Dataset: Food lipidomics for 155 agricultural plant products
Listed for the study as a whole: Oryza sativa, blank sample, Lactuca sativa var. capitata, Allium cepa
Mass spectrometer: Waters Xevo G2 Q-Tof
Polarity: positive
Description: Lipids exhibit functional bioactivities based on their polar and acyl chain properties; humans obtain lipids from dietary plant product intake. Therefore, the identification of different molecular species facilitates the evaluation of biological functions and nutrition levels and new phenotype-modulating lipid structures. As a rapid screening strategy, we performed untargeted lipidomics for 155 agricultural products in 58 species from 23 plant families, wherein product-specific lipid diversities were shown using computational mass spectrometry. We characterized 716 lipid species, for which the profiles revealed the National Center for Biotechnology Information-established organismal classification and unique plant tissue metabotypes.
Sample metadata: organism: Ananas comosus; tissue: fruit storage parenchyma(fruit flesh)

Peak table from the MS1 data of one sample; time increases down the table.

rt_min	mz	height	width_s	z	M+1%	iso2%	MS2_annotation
5.13	816.646	1.3e3	4	-	-	-
5.13	792.642	1.3e3	4	1	41	-
5.14	565.564	1.3e4	4	1	38	6
5.14	623.621	1.6e3	4	-	-	-
5.14	785.617	1.2e3	5	-	-	-
5.16	636.554	1.1e4	4	1	44	15	DG 36:3, C39H70O5 [M+NH4]+
5.16	664.589	1.3e3	4	-	-	-
5.16	641.510	1.3e3	4	-	-	-
5.16	650.574	1.2e3	4	-	-	-
5.16	624.637	1.1e3	4	-	-	-
5.17	678.595	1.4e3	5	-	-	-
5.18	833.606	1.3e3	2	-	-	-
5.18	870.620	2.8e3	9	-	-	-
5.18	828.652	2.8e3	5	1	64	-
5.18	641.492	1.1e3	3	-	-	-
5.19	829.670	1.4e3	5	-	-	-
5.19	871.641	1.8e3	2	-	-	-
5.20	692.523	1.4e3	7	-	-	-
5.20	391.286	1.6e3	5	-	-	-
5.22	785.584	1.1e3	7	-	-	-
5.22	601.519	1.1e3	7	-	-	-
5.22	690.506	1.2e3	3	-	-	-
5.23	1358.876	1.6e3	5	-	-	-
5.23	871.619	1.6e3	2	-	-	-
5.23	893.527	1.3e3	2	-	-	-
5.24	828.658	1.2e3	3	-	-	-
5.24	692.521	1.3e3	2	-	-	-
5.24	170.131	1.2e3	29	-	-	-
5.24	1359.873	1.4e3	4	1	69	-
5.25	391.281	1.8e3	6	-	-	-
5.26	782.577	3.2e3	10	-	-	-
5.26	761.585	1.8e3	14	-	-	-
5.28	844.683	1.7e4	4	1	50	19	C48H93NO10 [M+H]+
5.28	783.590	6.2e3	15	1	63	-
5.28	866.666	2.8e3	5	-	-	-
5.29	682.634	1.6e3	5	1	40	-
5.31	586.535	3.2e3	5	-	-	-
5.31	867.669	1.3e3	6	1	47	-
5.33	784.597	2.7e3	8	-	-	-
5.35	782.580	2.5e3	8	-	-	-
5.35	392.294	1.3e3	3	-	-	-
5.35	149.933	1.1e3	17	-	-	-
5.36	806.667	1.6e3	6	-	-	-
5.37	684.202	1.3e5	6	1	68	54
5.39	633.485	1.1e3	6	1	60	-
5.41	612.556	4.3e4	6	1	43	-	DG 34:1, C37H70O5 [M+NH4]+
5.41	313.275	5.2e3	6	1	18	-
5.41	595.530	4.7e3	5	1	17	11
5.41	617.511	4.7e3	6	1	33	-
5.41	654.598	4.2e3	6	1	45	13
5.41	626.570	2.9e3	7	-	-	-
5.41	578.524	2.4e3	6	1	24	-
5.41	640.588	2.3e3	5	1	32	-
5.41	596.530	2.1e3	7	1	23	-
5.41	653.586	1.6e3	6	-	-	-
5.43	787.603	1.5e3	9	-	-	-
5.44	826.678	6.6e3	5	1	53	19
5.44	808.673	1.7e3	9	-	-	-
5.44	848.639	1.2e3	6	-	-	-
5.44	653.579	1.2e3	11	-	-	-
5.46	872.636	5.6e3	12	1	54	14
5.46	700.644	4.5e3	6	1	45	-
5.46	846.705	2.5e3	3	1	61	-
5.46	994.754	2.3e3	4	1	61	-
5.46	808.665	1.4e3	4	1	51	-
5.47	700.637	4.1e3	7	1	50	-
5.49	638.570	2.5e4	6	1	45	11	DG 36:2, C39H72O5 [M+NH4]+
5.49	339.290	4.3e3	9	-	-	-
5.49	643.528	2.3e3	6	-	-	-
5.49	666.599	1.9e3	4	1	33	-
5.49	679.601	1.4e3	4	-	-	-
5.49	340.288	1.1e3	8	-	-	-
5.50	680.613	3.3e3	5	1	40	-
5.51	880.684	1.7e3	5	1	77	-
5.54	858.704	1.0e4	6	1	63	-	C49H95NO10 [M+H]+
5.54	188.957	1.2e3	4	-	-	-
5.56	800.616	1.5e3	2	1	39	-
5.56	603.539	1.8e3	8	1	63	-
5.56	603.531	2.3e3	8	-	-	-
5.56	149.931	1.5e3	10	-	-	-
5.57	830.685	2.1e3	5	-	-	-
5.58	828.689	4.2e3	5	-	-	-
5.60	829.691	3.0e3	5	-	-	-
5.62	873.640	1.8e3	4	-	-	-
5.63	872.624	1.2e3	2	-	-	-
5.64	593.596	3.8e3	3	1	47	-
5.65	147.931	1.3e3	5	-	-	-
5.65	626.564	1.2e3	3	-	-	-
5.66	786.610	1.4e3	2	-	-	-
5.66	1044.767	1.7e3	5	1	55	-
5.67	854.684	2.7e3	3	1	49	21
5.67	590.548	1.3e3	3	-	-	-
5.67	391.285	2.1e3	17	1	25	-
5.67	626.579	1.1e3	1	-	-	-
5.69	840.692	3.6e3	4	1	49	-
5.69	841.690	2.2e3	4	-	-	-
5.69	862.675	1.7e3	3	-	-	-
5.69	860.720	1.4e3	3	-	-	-
5.69	915.564	1.2e3	4	-	-	-
5.70	714.660	2.4e3	4	1	52	-
5.72	149.932	1.3e3	13	-	-	-
5.73	787.599	1.2e3	3	-	-	-
5.73	811.622	1.3e3	8	-	-	-
5.73	812.626	1.1e3	4	-	-	-
5.74	894.698	2.2e3	6	-	-	-
5.74	874.643	1.7e3	5	-	-	-
5.74	714.651	1.3e3	3	-	-	-
5.76	872.715	1.3e4	5	1	59	17	C50H97NO10 [M+H]+
5.76	147.929	1.2e3	3	-	-	-
5.77	826.628	2.8e3	6	1	53	-
5.79	1046.770	5.6e3	4	1	62	24
5.79	842.686	2.5e3	2	-	-	-
5.79	1051.728	4.0e3	5	1	70	26
5.79	760.585	2.1e3	16	-	-	-
5.80	1051.718	3.5e3	3	-	-	-
5.80	887.569	1.6e3	4	-	-	-
5.80	1004.771	1.3e3	6	1	72	26
5.80	718.522	1.4e3	2	-	-	-
5.80	1004.751	1.1e3	5	-	-	-
5.81	716.528	1.3e3	2	-	-	-
5.82	842.697	3.4e3	4	1	69	-
5.82	391.281	1.9e3	2	-	-	-
5.82	872.629	1.1e3	4	-	-	-
5.83	843.684	1.2e3	2	-	-	-
5.84	604.563	1.1e3	6	-	-	-
5.84	692.526	1.1e3	3	-	-	-
5.87	684.646	4.8e3	6	1	45	15
5.87	811.628	1.1e3	8	-	-	-
5.89	640.588	3.5e3	6	1	48	-
5.90	758.220	1.5e5	5	1	76	63
5.90	799.246	4.0e3	5	1	67	58
5.90	519.298	3.4e3	4	1	24	-
5.90	517.295	3.0e3	3	1	40	-
5.94	666.596	1.1e3	6	-	-	-
5.94	728.683	1.1e3	5	1	54	-
5.95	854.704	3.1e3	5	-	-	-
5.95	1046.798	2.0e3	4	1	56	-
5.95	874.733	1.1e3	2	1	49	29
5.96	856.703	3.7e3	7	-	-	-
5.96	728.674	1.7e3	6	-	-	-
5.99	1046.776	2.3e3	1	-	-	-
5.99	857.703	2.2e3	5	-	-	-
5.99	874.647	1.1e3	6	1	46	-
6.00	887.733	1.2e3	6	-	-	-
6.00	149.933	1.1e3	3	-	-	-
6.01	391.284	1.5e3	13	-	-	-
6.02	886.739	1.6e3	4	-	-	-
6.02	758.231	1.4e3	2	-	-	-
6.02	1061.787	1.3e3	2	1	49	-
6.02	818.685	8.7e3	5	1	61	-
6.02	1060.786	2.7e3	3	1	67	23
6.03	823.637	1.9e3	2	1	60	-
6.03	831.684	1.8e3	4	-	-	-
6.04	1065.741	1.8e3	2	-	-	-
6.04	829.649	3.7e3	5	-	-	-
6.04	832.699	1.1e3	2	1	39	-
6.05	170.130	1.3e3	8	-	-	-
6.05	857.730	2.1e3	4	-	-	-
6.06	828.647	6.0e3	6	-	-	-
6.07	718.540	1.1e3	5	-	-	-
6.07	856.718	2.9e3	3	-	-	-
6.08	1048.788	2.7e3	6	-	-	-
6.08	1053.743	1.8e3	4	1	78	29
6.08	391.288	1.5e3	14	-	-	-
6.08	839.643	1.1e3	6	-	-	-
6.12	668.654	1.4e4	6	1	47	11
6.12	698.663	3.0e3	5	1	63	-
6.12	149.931	1.1e3	12	-	-	-
6.13	844.700	5.1e3	5	1	43	22
6.13	726.702	1.2e3	4	-	-	-
6.15	871.573	9.5e3	7	1	67	20
6.16	1022.786	1.2e4	5	1	60	26	C59H108NO12+
6.16	1027.747	2.0e3	5	-	-	-
6.19	832.701	1.9e4	5	1	60	16	Sitoindoside I, C51H90O7 [M+NH4]+
6.19	837.657	2.5e3	5	-	-	-
6.19	401.293	1.3e3	4	-	-	-
6.20	618.583	3.4e3	5	1	38	-
6.21	1025.797	1.0e3	7	-	-	-
6.22	1048.803	9.4e3	5	1	67	26
6.22	838.656	1.7e3	7	-	-	-
6.22	1053.760	1.5e3	6	1	64	-
6.23	884.721	1.3e3	4	1	57	-
6.23	846.705	1.2e3	4	-	-	-
6.24	1053.741	1.8e3	3	-	-	-
6.25	839.652	2.1e3	8	-	-	-
6.25	170.129	1.3e3	5	-	-	-
6.25	982.785	1.2e3	3	-	-	-
6.25	838.637	1.2e3	2	-	-	-
6.26	1074.806	3.0e3	5	1	61	36
6.26	1079.760	2.1e3	4	1	45	-
6.28	858.718	1.3e4	5	1	63	17	C53H96NO7+
6.29	860.738	2.7e3	4	-	-	-
6.31	863.672	2.0e3	5	1	84	-
6.33	860.712	1.2e3	3	-	-	-
6.35	872.565	1.2e3	5	-	-	-
6.35	830.664	2.3e3	2	-	-	-
6.35	712.684	2.1e3	6	-	-	-
6.35	839.656	1.7e3	6	-	-	-
6.36	682.670	6.3e3	5	1	41	-
6.36	632.598	2.0e3	6	-	-	-
